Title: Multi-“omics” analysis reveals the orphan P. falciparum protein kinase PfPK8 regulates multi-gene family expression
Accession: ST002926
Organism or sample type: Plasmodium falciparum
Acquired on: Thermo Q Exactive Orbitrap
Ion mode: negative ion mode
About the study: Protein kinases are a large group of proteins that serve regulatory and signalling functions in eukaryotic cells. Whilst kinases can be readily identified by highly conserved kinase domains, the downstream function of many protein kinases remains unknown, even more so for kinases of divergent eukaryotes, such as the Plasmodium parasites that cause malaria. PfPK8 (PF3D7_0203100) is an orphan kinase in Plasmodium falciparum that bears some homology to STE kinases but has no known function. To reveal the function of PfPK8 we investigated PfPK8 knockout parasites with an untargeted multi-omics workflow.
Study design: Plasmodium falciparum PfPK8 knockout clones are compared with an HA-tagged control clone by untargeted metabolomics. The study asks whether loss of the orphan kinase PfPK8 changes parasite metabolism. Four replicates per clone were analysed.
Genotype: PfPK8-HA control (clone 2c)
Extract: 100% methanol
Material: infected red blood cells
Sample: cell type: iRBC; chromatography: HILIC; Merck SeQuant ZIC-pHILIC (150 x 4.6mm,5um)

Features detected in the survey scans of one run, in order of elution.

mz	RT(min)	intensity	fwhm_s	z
333.049	13.80	5.0e4	7	-
112.992	13.82	1.9e5	7	-
195.066	13.82	1.4e5	11	-
146.056	13.82	1.2e5	6	-
318.095	13.82	1.1e5	17	-
315.082	13.82	1.1e5	8	-
377.130	13.82	8.2e4	8	-
295.093	13.82	7.8e4	12	-
542.221	13.82	6.7e4	13	-
545.196	13.82	6.6e4	11	-
237.091	13.82	6.3e4	8	-
186.026	13.82	5.5e4	11	-
188.056	13.83	5.0e5	11	1
251.071	13.83	2.1e5	12	1
362.121	13.83	1.6e5	11	-
145.051	13.83	1.5e5	20	-
598.383	13.83	1.3e5	11	1
203.054	13.83	9.4e4	10	-
202.083	13.83	7.5e4	9	-
271.037	13.83	5.9e4	9	-
328.125	13.85	1.8e5	10	1
88.040	13.85	6.9e4	19	-
858.161	13.85	6.5e4	7	-
203.067	13.85	6.2e4	16	-
475.111	13.85	5.2e4	7	-
713.411	13.85	5.1e4	11	-
225.062	13.86	3.9e5	11	1
302.099	13.86	3.7e5	11	1
248.078	13.86	1.4e5	11	-
105.936	13.86	7.4e4	20	-
148.050	13.86	7.0e4	12	-
146.062	13.86	6.7e4	9	-
146.057	13.88	1.6e5	8	-
831.137	13.88	1.1e5	7	1
217.048	13.88	1.1e5	11	-
166.023	13.88	1.1e5	32	-
146.030	13.88	9.8e4	9	-
115.004	13.88	5.6e4	12	-
283.055	13.88	5.4e4	9	-
809.155	13.90	5.1e5	14	1
